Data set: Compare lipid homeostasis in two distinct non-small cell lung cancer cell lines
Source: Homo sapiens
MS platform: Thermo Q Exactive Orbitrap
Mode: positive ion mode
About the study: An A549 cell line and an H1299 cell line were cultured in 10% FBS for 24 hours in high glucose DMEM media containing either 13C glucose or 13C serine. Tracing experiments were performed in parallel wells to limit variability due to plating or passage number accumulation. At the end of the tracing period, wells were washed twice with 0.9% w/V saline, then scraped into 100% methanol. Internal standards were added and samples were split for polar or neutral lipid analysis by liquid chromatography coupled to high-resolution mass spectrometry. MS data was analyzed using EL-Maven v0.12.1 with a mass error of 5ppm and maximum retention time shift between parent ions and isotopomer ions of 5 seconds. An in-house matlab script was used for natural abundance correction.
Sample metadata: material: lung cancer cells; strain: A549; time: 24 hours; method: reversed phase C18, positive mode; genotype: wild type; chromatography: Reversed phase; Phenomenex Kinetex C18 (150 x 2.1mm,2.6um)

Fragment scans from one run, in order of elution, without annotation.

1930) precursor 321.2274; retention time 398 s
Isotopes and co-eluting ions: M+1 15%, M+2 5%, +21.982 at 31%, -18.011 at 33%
98.9839:100 169.0343:51 227.0229:43 273.3329:36 313.3741:36

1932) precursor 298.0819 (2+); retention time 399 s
282.0501:9 284.0304:19 300.0617:100

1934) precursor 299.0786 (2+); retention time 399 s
283.0469:5 285.0273:20 301.0588:100

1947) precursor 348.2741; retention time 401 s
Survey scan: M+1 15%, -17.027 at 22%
91.8689:75 143.8400:75 249.7370:82 274.8531:100 303.0320:75

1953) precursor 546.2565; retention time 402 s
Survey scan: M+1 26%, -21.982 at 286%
73.9260:9 97.1189:9 124.9373:38 139.1023:10 167.9790:77 185.9903:27 266.7965:10 356.2842:14 483.4681:11 484.7495:12 485.2041:35 503.2152:18 546.2552:100

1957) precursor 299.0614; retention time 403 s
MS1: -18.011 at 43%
73.0470:5 91.0571:8 95.0850:5 109.1012:5 111.0801:5 123.0428:5 227.0388:5 253.1930:8 267.0172:11 268.9964:14 283.0480:46 284.0306:7 285.0274:100 299.0615:25

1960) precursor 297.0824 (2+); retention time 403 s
266.9987:3 281.0502:10 283.0299:20 299.0610:100

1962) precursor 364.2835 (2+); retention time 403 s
57.0700:100 68.2497:39 71.2245:37 81.0697:49 82.9467:33 83.9846:34 89.0247:34 91.0543:34 95.0855:53 105.0694:50 109.2901:41 149.0232:70 164.9202:45 203.0524:47 215.3775:41 216.0280:38 266.9780:40 306.8512:43

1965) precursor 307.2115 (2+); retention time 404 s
57.0699:12 81.0693:7 95.4820:7 101.3285:7 109.1012:8 129.4837:7 135.1170:9 149.0233:44 155.0179:8 156.8071:7 164.9201:100 171.0128:36 195.3395:7 214.3631:7 239.1124:16 291.3821:7 297.0647:8 320.5161:7

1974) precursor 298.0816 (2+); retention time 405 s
282.0506:10 284.0306:19 300.0617:100

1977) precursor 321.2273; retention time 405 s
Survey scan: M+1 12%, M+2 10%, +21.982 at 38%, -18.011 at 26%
80.9477:100 97.9093:66 98.9838:94 143.9351:60 159.1097:65 196.8997:67 270.2263:65 282.7581:64

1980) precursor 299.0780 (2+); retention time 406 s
268.9961:5 283.0479:10 285.0269:23 301.0587:100

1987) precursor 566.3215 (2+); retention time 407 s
53.0964:5 77.4527:7 86.0959:16 104.1068:100 146.9812:34 210.1341:7 242.4778:7 383.2531:8 384.0081:8 485.0922:7 507.2474:91

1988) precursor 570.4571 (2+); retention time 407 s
53.9374:9 57.0700:28 57.8183:9 67.1334:11 71.0854:23 73.0649:12 73.9992:10 85.1012:23 88.8630:13 89.0596:100 92.9533:12 117.0911:14 133.0860:74 225.3875:12 337.9682:15 513.9361:13

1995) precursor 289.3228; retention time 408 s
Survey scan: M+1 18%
137.0084:3 153.0030:18 155.0188:20 171.0136:100 223.1173:3 239.1127:12 259.3111:5 271.3124:4 289.3223:27

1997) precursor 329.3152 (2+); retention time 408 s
55.4729:4 55.6402:4 56.9631:4 59.8324:4 61.3022:4 64.2331:4 98.9840:67 102.3419:4 123.0416:9 150.5684:6 158.8979:4 164.9206:5 173.0928:5 174.9930:5 183.0625:8 255.0106:5 301.1363:6 329.3148:100

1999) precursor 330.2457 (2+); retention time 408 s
69.0698:25 71.0852:9 76.0214:20 81.0697:22 83.0853:23 87.0261:30 89.1487:9 95.0853:32 97.1010:17 98.9843:16 101.0420:16 109.1013:13 130.0856:9 195.0000:9 226.2525:72 284.2404:44 313.2188:11 330.2453:100

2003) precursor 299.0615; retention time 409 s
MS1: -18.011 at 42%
51.0767:4 68.0442:5 73.0469:9 83.0858:5 89.0611:5 91.0571:15 227.0399:12 267.0156:9 268.9966:16 283.0496:40 285.0275:100 294.3096:5 299.0618:27

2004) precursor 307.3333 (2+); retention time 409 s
56.0496:7 67.0541:5 81.0699:4 93.0699:4 95.0854:4 149.0231:7 164.9201:12 171.0130:3 259.3121:19 271.3116:15 289.3224:100

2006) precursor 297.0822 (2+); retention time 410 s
266.9985:4 281.0499:10 283.0295:21 299.0609:100

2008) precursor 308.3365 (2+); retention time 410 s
56.0495:6 67.0540:3 81.0697:3 95.0856:3 164.9207:3 260.3155:17 272.3151:12 290.3257:100

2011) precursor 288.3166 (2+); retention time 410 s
56.0495:12 56.2889:3 58.0764:4 67.0541:4 70.0648:3 79.0542:3 81.0698:7 83.0851:3 88.0756:8 93.0696:4 95.0852:7 106.0862:10 121.1010:4 144.2452:3 227.1994:4 258.3052:20 270.3054:13 288.3162:100

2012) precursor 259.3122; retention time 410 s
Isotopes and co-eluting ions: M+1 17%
56.0496:35 67.0540:17 81.0697:22 100.9712:12 114.8655:11 129.0177:18 137.1584:12 259.3122:100

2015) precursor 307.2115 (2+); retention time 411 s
56.0496:7 67.0542:4 81.0697:4 93.0697:3 95.0853:4 259.3118:19 271.3117:13 289.3223:100

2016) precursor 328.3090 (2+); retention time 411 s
56.6721:4 64.2497:4 71.3230:4 77.0053:6 87.7744:4 95.0157:10 98.9842:11 103.0227:5 168.7193:6 262.9670:5 306.6461:5 325.9339:5 328.3087:100 350.7243:5

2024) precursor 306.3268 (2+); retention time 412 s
56.0496:8 67.0542:4 69.0698:3 81.0698:5 93.0699:4 95.0856:4 164.9200:18 171.0138:4 258.3058:18 270.3050:14 288.3160:100

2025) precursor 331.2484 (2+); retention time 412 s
76.0215:4 81.0699:4 98.9841:12 137.0081:5 153.0029:23 155.0186:17 171.0135:100 221.1022:6 223.1165:16 226.2524:4 227.2556:7 239.1124:41 285.2433:7 307.2112:20 331.2494:7

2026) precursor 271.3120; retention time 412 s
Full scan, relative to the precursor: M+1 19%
56.9487:7 99.8786:7 130.1590:55 144.1715:10 172.1157:15 271.3120:100

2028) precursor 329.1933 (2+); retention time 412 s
52.5629:15 85.9371:14 98.9841:100 340.0873:18 341.1884:15

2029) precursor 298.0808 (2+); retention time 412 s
282.0502:9 284.0302:17 300.0615:100

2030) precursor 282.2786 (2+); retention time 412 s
252.2679:5 264.2676:3 267.9985:4 282.2786:27 284.0304:25 300.0616:100

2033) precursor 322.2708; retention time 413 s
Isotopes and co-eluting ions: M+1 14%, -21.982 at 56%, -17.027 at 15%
98.9442:6 121.0630:7 144.8411:8 312.7847:7 316.6734:10 322.2707:100

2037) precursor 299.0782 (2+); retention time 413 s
91.0572:3 268.9955:3 283.0481:9 285.0268:20 301.0588:100

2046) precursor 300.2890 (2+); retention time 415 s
56.0495:10 67.0540:6 79.0541:4 81.0696:8 83.0852:6 93.0699:6 95.0855:6 109.1013:4 114.4909:4 121.1014:6 174.5195:5 215.2907:5 252.2683:26 264.2680:14 282.2786:100 284.0486:9 286.0285:19 302.0591:79

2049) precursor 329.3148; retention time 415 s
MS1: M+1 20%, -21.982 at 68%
58.0169:1 88.9559:1 98.9842:4 140.8950:1 168.8083:1 185.2247:1 298.8724:1 329.3147:100

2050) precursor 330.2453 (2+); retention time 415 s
67.0541:11 69.0697:26 76.0213:18 81.0697:27 83.0852:14 87.0260:22 88.0391:7 95.0854:24 97.1009:14 98.9839:8 101.0418:8 109.1009:13 116.0523:8 226.2523:70 241.1962:11 284.2402:34 313.2179:22 330.2462:100

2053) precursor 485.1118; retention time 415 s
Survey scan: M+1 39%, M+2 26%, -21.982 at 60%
103.1051:8 110.9101:10 164.9200:14 184.9312:9 185.0422:16 203.0523:18 234.2020:10 365.1050:44 485.1118:100

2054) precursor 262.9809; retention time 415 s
198.3777:79 204.9121:79 259.2183:100

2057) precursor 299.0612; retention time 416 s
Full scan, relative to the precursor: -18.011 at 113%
73.0468:10 79.0002:5 91.0576:8 194.0294:6 227.0406:13 267.0194:7 268.9968:15 283.0483:52 284.0324:8 285.0274:100 287.0093:6 299.0619:25

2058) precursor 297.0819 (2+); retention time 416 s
266.9984:3 281.0502:10 283.0298:19 299.0611:100

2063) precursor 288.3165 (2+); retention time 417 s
56.0495:6 67.0541:4 69.0700:3 81.0698:5 83.0857:3 88.0754:5 93.0696:3 95.0853:6 106.0860:7 109.1010:2 121.1006:4 207.4119:2 210.2327:2 227.2010:2 258.3058:18 270.2299:5 270.3055:15 288.3162:100

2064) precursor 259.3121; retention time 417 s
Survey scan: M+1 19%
56.0496:38 67.0543:18 89.0263:12 115.1467:13 259.3119:100

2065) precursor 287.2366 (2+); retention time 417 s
107.0855:18 109.1010:25 119.0853:12 121.1010:30 123.1165:16 133.1012:10 135.1165:13 157.1012:10 161.1322:11 173.1321:11 187.1482:11 213.1638:10 217.1585:9 227.1794:11 229.1944:17 243.2099:23 269.2258:45 287.2363:100

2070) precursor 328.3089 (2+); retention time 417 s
63.2693:5 95.0156:13 98.9839:14 114.1993:5 121.3578:5 121.7115:5 137.2274:6 139.0834:5 273.2270:6 328.3085:100

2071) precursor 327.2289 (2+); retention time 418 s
57.0700:3 65.5027:3 77.0053:10 91.9974:3 95.0157:33 98.9840:56 121.0627:3 122.2771:3 125.6268:3 138.8226:3 174.9920:5 215.3862:3 261.0928:3 270.9163:3 280.1050:3 305.6003:3 315.3510:3 327.2291:100

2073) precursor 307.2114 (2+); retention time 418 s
56.0496:8 67.0543:4 81.0698:4 95.0854:4 164.9202:4 259.3119:20 271.3120:14 289.3224:100

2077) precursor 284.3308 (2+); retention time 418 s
50.6504:1 51.8943:1 60.0810:2 62.9109:1 69.2233:1 121.1416:1 121.1504:1 125.0376:1 127.7419:1 164.9198:12 185.1148:1 284.3304:100 286.0280:4 302.0597:18

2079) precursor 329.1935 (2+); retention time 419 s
85.7617:6 91.9920:7 98.9840:100 110.6768:5 132.4035:6 133.0652:8 164.9197:7 174.9931:7 181.0829:6 197.0775:7 206.4570:6 255.1199:13 272.1316:7 291.4112:6 329.1930:19

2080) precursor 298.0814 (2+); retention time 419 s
267.9982:4 282.0508:9 284.0302:19 300.0616:100

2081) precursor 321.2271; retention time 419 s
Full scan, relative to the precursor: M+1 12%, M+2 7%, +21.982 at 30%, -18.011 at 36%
80.9478:57 95.0853:68 98.9841:100 212.8706:64 237.1324:56

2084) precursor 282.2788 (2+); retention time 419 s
267.9988:5 282.2786:12 284.0299:22 300.0615:100

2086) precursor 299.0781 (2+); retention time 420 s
283.0488:7 285.0277:21 301.0586:100

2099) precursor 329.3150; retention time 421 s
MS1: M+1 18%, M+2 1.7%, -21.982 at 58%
98.9840:17 123.0412:2 125.8308:1 129.0169:2 164.9209:2 174.9920:1 181.0838:2 255.1187:2 325.7393:1 329.3147:100

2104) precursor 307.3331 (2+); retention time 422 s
56.0497:9 67.0543:4 81.0697:4 95.0854:5 164.9203:10 171.0141:4 259.3121:20 271.3116:12 289.3225:100

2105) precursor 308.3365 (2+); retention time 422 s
51.7709:3 56.0498:4 60.0448:6 74.9405:4 80.9672:3 81.0695:4 103.3349:4 111.6649:3 121.1360:4 162.0222:4 164.9204:10 214.9206:4 260.3160:18 272.3152:12 290.3260:100

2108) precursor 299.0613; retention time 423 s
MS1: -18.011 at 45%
62.9817:7 73.0467:10 91.0572:11 214.1827:6 227.0397:11 267.0172:7 268.9947:16 283.0487:47 285.0276:100 299.0612:40

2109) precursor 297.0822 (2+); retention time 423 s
91.0572:3 266.9984:4 281.0503:10 283.0299:20 299.0611:100

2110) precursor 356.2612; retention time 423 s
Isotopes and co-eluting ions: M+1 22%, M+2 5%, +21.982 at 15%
55.0544:14 57.0701:15 67.0543:14 81.0698:40 83.0855:16 87.0263:20 95.0853:41 97.1008:17 106.9393:15 109.1009:23 121.1009:28 213.8051:15 252.2676:48 272.7459:19 310.2559:27 356.2585:100

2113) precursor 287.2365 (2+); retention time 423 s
95.0852:10 107.0855:13 109.1010:18 121.1008:26 123.1166:22 133.1008:10 135.1169:16 147.1166:10 159.1164:11 161.1323:11 171.1171:10 173.1321:14 199.1476:14 213.1639:13 229.1950:13 243.2094:18 269.2254:46 287.2363:100

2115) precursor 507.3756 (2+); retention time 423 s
54.2045:3 86.0962:13 91.9978:5 103.3397:3 104.1067:76 112.3006:3 164.9200:17 184.0729:100 244.2027:3 324.3115:5 366.2968:7 418.1775:4 426.4555:3 489.3640:8 507.3749:11 526.9197:3

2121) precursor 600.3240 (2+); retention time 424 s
57.0700:17 71.0855:13 81.0697:12 83.0850:6 86.0961:14 91.9918:9 95.0854:15 104.1067:98 109.1012:6 123.8807:6 146.9817:22 155.1426:24 313.2727:15 383.3137:22 411.3456:32 437.2033:47 459.2472:100 518.3202:32

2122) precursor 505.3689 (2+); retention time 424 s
60.0807:5 86.0963:14 89.6243:3 91.9923:4 104.1068:72 124.9997:4 145.0538:3 184.0732:100 197.1192:3 221.1844:4 294.6555:3 364.2899:6 487.3556:7 505.3676:11

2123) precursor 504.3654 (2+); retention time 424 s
54.1367:3 67.0543:4 77.7504:4 86.0963:19 104.1068:72 152.9918:5 173.6485:5 184.0733:100 217.7681:6 225.2047:5 335.3929:5 363.2870:24 397.6805:5 504.3657:11

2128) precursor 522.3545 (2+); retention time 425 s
86.0962:8 104.1069:6 124.9998:3 184.0732:100 463.2609:4

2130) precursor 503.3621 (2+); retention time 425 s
51.1015:5 86.0962:14 95.6996:5 104.1067:77 126.0128:6 184.0729:100 224.7226:8 357.2610:7 414.5597:7 458.8183:7 485.3449:10 503.3601:12

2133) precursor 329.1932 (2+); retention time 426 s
57.5041:4 85.1939:6 85.3589:5 98.9840:100 99.4285:6 121.2618:6 123.0416:6 161.5991:5 164.9196:7 174.9929:11 176.9895:5 183.0624:9 184.4975:5 208.6035:5 234.8422:6 253.9434:6 255.1187:7 329.1956:11

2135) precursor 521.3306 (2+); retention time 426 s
50.0604:4 76.3926:5 81.9388:4 86.0963:16 101.5550:5 104.1067:88 105.1104:6 111.9384:5 116.8471:5 126.7826:5 146.9815:23 235.7674:6 316.2831:19 355.2849:7 386.8452:5 427.5789:6 438.7155:6 462.2569:100

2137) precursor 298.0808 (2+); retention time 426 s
267.9973:3 282.0506:9 284.0305:17 300.0617:100

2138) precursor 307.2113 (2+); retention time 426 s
56.0496:6 67.0543:3 81.0697:3 93.0697:4 95.0853:4 164.9201:20 171.0135:6 259.3120:20 271.3128:13 289.3225:100

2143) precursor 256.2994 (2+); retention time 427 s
57.0699:2 60.0809:3 66.0617:2 74.7503:1 77.6119:1 95.9701:2 102.0911:2 256.2991:100

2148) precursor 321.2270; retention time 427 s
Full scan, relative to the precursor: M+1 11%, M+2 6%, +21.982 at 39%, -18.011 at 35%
66.2371:66 68.1714:66 80.9476:100 87.6910:76 111.7806:73 143.7637:68 165.6271:76 215.5551:91

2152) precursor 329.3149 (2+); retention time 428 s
51.1675:2 60.0164:2 61.2438:2 69.3937:3 74.7209:3 80.3270:3 98.9839:38 123.0414:3 129.0178:4 164.9189:3 176.9891:4 181.0835:4 255.1198:3 329.3146:100

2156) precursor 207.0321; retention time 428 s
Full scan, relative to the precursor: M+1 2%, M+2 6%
60.0556:53 63.0184:24 91.0540:100 133.1017:30 189.1617:30 207.0324:69

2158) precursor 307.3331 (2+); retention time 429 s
56.0496:10 67.0541:4 81.0698:6 93.0697:4 95.0854:5 164.9202:26 171.0137:7 259.3121:19 271.3122:16 289.3228:100
